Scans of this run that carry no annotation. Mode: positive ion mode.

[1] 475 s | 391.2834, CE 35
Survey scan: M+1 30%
strong (>30%): 148.907 149.835 261.822 279.982 310.326 351.044
medium (5-30%): 166.953 260.854 300.021

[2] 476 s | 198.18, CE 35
strong (>30%): 92.960 94.964 96.976 99.897 106.999 110.955 114.010 121.026 128.120 162.910 170.055 180.016 181.094
medium (5-30%): 72.049 123.091 123.981 125.151 135.028

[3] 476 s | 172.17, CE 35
strong (>30%): 125.999 153.983 155.096
medium (5-30%): 83.906 97.887 108.111 113.105 116.056 128.058 139.935 143.944 163.048
weak (<5%): 136.134

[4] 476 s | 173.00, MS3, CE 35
strong (>30%): 114.968 117.009
medium (5-30%): 58.886

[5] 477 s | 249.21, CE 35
strong (>30%): 172.940
medium (5-30%): 192.984 231.012
weak (<5%): 100.863 114.110 175.006

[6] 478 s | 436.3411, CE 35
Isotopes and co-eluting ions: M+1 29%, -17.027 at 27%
strong (>30%): 391.094
medium (5-30%): 417.893

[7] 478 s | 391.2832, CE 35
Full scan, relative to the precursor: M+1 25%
strong (>30%): 148.993 278.963 280.043
medium (5-30%): 150.058 167.963 192.192 213.078 260.903 350.827 374.038

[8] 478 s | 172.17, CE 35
strong (>30%): 126.059 153.991
medium (5-30%): 84.089 98.005 127.896 148.840 161.053
weak (<5%): 101.973 127.093

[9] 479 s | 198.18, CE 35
strong (>30%): 68.912 82.932 92.972 96.937 106.989 110.975 114.001 121.117 128.156 156.816 163.161 180.030
medium (5-30%): 85.017 94.957 120.024 142.060 152.031 181.062

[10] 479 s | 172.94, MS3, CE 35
strong (>30%): 58.872 111.714 116.773
medium (5-30%): 114.770

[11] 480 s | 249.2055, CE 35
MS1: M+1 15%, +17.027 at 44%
strong (>30%): 172.943
medium (5-30%): 114.966 175.031 202.962 231.035
weak (<5%): 158.832

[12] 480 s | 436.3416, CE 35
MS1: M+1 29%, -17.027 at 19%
strong (>30%): 391.091

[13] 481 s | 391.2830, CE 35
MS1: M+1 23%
strong (>30%): 148.996 149.829 167.046 279.024 280.048 378.101
medium (5-30%): 167.957 179.886 253.197 261.958 347.204 350.681
weak (<5%): 363.909

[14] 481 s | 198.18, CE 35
strong (>30%): 94.891 96.925 106.974 111.062 114.029 120.962 128.082 152.070 156.831 179.972
medium (5-30%): 66.989 68.970 70.985 80.911 93.077 100.086 124.988 163.119

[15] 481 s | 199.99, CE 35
strong (>30%): 158.819
medium (5-30%): 140.040 154.021 172.145 182.061
weak (<5%): 129.067 163.155

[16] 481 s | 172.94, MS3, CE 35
strong (>30%): 58.916 114.752 116.511 117.203

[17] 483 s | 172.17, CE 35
strong (>30%): 125.936 154.063
medium (5-30%): 151.160 154.978
weak (<5%): 162.941

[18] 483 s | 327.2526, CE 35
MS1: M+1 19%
strong (>30%): 126.978 251.037
medium (5-30%): 109.050 174.978 183.170 215.028 228.172 232.885 233.972 253.109 271.210 281.150 286.031 290.807 299.086 309.274 313.093 317.871

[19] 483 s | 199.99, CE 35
strong (>30%): 182.022
medium (5-30%): 69.932 112.082 121.124 126.170 152.033 154.068 155.807 172.066

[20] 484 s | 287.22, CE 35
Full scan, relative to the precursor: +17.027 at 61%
strong (>30%): 111.072 245.751 268.955 275.164 279.023
medium (5-30%): 145.055 162.887 182.912 184.973 209.022 216.823 223.145 240.734 243.060 252.895 264.281 270.316 277.799

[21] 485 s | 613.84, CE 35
strong (>30%): 161.836 515.698 596.433
medium (5-30%): 388.832 438.175 566.798

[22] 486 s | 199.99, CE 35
strong (>30%): 158.814
medium (5-30%): 107.913 154.046 182.081

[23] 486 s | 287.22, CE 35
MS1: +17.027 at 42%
strong (>30%): 224.993 244.200 246.129 269.115 277.756
medium (5-30%): 129.981 143.031 156.952 174.945 199.117 226.879 229.994 243.130 255.132 261.147 266.280 270.200 280.156

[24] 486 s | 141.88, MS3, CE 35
strong (>30%): 97.810

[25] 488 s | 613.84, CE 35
strong (>30%): 603.492
medium (5-30%): 455.141 476.303 483.299

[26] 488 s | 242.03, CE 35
strong (>30%): 200.968
medium (5-30%): 206.093 214.232 223.060 224.087 225.058

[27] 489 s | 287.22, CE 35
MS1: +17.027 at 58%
strong (>30%): 184.839 194.903 199.181 225.091 241.046 245.164 246.073 248.295 269.218 270.775 273.700 276.116 277.855
medium (5-30%): 125.166 223.139 251.926 262.018 278.796

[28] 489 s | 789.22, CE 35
strong (>30%): 547.950 733.081
medium (5-30%): 365.591 700.775

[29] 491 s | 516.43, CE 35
strong (>30%): 327.325 469.691
medium (5-30%): 271.312 298.977 371.221 383.267 411.431 429.290 474.889 479.061 479.747 485.822 498.559 499.739

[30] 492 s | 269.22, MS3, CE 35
strong (>30%): 212.128 213.112
medium (5-30%): 253.055

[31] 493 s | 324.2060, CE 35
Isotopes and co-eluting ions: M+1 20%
strong (>30%): 268.214

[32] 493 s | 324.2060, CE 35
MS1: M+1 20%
strong (>30%): 269.271
medium (5-30%): 268.206 283.762
weak (<5%): 212.245

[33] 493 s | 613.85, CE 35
strong (>30%): 286.306 502.399 593.557
medium (5-30%): 518.369 549.623 570.386 596.454

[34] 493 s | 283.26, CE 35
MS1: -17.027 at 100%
strong (>30%): 247.182 265.168
medium (5-30%): 135.107 151.093 162.129 163.085 185.063 237.076 241.936 245.214 253.017 262.225
weak (<5%): 121.022 132.882 143.025 273.831

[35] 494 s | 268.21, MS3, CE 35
strong (>30%): 212.129

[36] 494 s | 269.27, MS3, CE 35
strong (>30%): 212.133 213.070

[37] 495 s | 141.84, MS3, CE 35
strong (>30%): 97.875

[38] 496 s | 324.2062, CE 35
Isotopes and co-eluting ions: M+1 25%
strong (>30%): 269.218
medium (5-30%): 268.129

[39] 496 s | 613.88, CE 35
strong (>30%): 542.015
medium (5-30%): 259.047 531.925

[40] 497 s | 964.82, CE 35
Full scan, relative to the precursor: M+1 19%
strong (>30%): 684.439 771.612 780.869 924.319
medium (5-30%): 685.585

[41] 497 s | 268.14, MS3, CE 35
strong (>30%): 212.099
medium (5-30%): 252.171

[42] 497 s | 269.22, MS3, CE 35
strong (>30%): 212.010 213.092
medium (5-30%): 253.142

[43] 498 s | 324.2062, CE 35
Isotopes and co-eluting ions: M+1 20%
strong (>30%): 268.159

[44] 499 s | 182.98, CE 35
strong (>30%): 141.856

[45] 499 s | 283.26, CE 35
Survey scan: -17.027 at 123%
strong (>30%): 265.241
medium (5-30%): 155.087 157.128 175.025 213.105 241.885
weak (<5%): 149.082 185.198 227.092 240.914 243.197

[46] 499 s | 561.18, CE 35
strong (>30%): 480.158 504.740 519.889 542.116 543.144

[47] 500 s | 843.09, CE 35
strong (>30%): 681.604 761.493 824.676

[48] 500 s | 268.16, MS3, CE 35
strong (>30%): 212.145
medium (5-30%): 252.202

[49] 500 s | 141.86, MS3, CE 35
strong (>30%): 97.863
medium (5-30%): 113.805

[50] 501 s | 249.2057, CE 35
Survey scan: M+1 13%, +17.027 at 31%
strong (>30%): 172.968
medium (5-30%): 114.911 116.901 231.080
weak (<5%): 193.061

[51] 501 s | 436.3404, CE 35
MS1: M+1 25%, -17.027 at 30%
strong (>30%): 390.997
weak (<5%): 392.776

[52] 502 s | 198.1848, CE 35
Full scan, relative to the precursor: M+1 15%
strong (>30%): 80.922 83.009 94.974 96.995 107.099 120.912 127.988 156.830 179.972
medium (5-30%): 68.952 84.009 100.090 109.136 110.015 111.015 114.032 138.026 163.108

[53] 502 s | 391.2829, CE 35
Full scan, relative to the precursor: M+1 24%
strong (>30%): 149.006 149.919 167.019 280.012 365.732 383.296
medium (5-30%): 167.895 176.031 257.048 261.299 261.911 278.934 347.892 363.968 376.978

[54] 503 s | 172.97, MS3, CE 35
strong (>30%): 114.761 116.824
medium (5-30%): 56.720

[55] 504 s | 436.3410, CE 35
strong (>30%): 391.032
medium (5-30%): 415.742
weak (<5%): 148.914

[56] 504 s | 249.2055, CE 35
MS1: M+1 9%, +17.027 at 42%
strong (>30%): 114.858 172.915
medium (5-30%): 116.887 174.996 220.755 230.973

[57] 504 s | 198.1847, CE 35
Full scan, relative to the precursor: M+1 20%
strong (>30%): 82.926 96.977 99.901 106.925 128.087 156.891 180.053
medium (5-30%): 68.920 72.044 86.061 92.906 111.042 113.939 125.000 126.035 139.108 140.171 170.157

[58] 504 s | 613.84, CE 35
strong (>30%): 466.960 531.131 572.278 596.628

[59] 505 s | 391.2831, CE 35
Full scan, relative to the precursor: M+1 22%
strong (>30%): 148.928 149.985 261.065 278.915 280.008 347.121
medium (5-30%): 167.970 234.209 261.771

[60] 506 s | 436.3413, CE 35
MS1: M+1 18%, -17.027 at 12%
strong (>30%): 391.008
weak (<5%): 427.893

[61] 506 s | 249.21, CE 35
strong (>30%): 114.938 173.021
medium (5-30%): 116.890 175.044 220.822 230.841
weak (<5%): 132.823 222.036

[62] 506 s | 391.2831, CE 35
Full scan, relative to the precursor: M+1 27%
strong (>30%): 148.928 150.037 166.924 269.726 278.844
medium (5-30%): 167.854 216.918 231.096 261.193 261.858 280.079 289.940 311.920 319.983 338.384 345.665 383.179

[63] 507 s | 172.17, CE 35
strong (>30%): 130.844 153.972
medium (5-30%): 125.843 151.025
weak (<5%): 154.942

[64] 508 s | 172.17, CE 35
strong (>30%): 130.855 154.069
medium (5-30%): 125.992 155.042
weak (<5%): 143.936 161.020

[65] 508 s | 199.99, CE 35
strong (>30%): 158.843 182.091
medium (5-30%): 151.897

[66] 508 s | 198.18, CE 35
strong (>30%): 80.915 96.967 106.988 111.041 121.034 127.996 152.018 156.925 180.016
medium (5-30%): 93.023 94.879 100.013 113.875 138.140 155.853 163.062 170.027 180.876

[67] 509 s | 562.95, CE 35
strong (>30%): 513.308 534.053 545.254 550.328
medium (5-30%): 238.192 298.171 516.574 519.121 521.184 526.407 532.587

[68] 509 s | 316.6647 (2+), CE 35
strong (>30%): 307.699
medium (5-30%): 235.559 298.714 452.492 470.482
weak (<5%): 217.793 226.733

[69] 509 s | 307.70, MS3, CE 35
strong (>30%): 298.774
medium (5-30%): 217.742 289.699
weak (<5%): 144.978 208.704

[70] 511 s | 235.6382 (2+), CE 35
strong (>30%): 179.159 226.631
medium (5-30%): 108.979 207.080 217.500 308.199 317.228

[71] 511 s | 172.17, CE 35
strong (>30%): 130.923 154.011
medium (5-30%): 88.036 125.859
weak (<5%): 128.864 136.074 144.005 156.899

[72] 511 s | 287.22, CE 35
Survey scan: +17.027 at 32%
strong (>30%): 269.043 277.883
medium (5-30%): 147.182 157.000 170.835 174.993 198.852 211.124 215.041 218.997 225.019 226.239 227.203 246.179 246.946 254.265 266.235

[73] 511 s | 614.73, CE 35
strong (>30%): 341.355 416.153 435.472 503.048 561.145 567.916 589.094 596.389
medium (5-30%): 439.082 454.133 486.654 494.482 521.927 523.781 537.514

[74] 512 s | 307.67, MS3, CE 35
strong (>30%): 298.719
medium (5-30%): 226.645 289.867
weak (<5%): 299.831

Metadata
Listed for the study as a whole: food metagenome, blank sample
Instrument: LTQ-FT (Thermo Fisher Scientific)
Sample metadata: organism: food metagenome; food: Bread
Data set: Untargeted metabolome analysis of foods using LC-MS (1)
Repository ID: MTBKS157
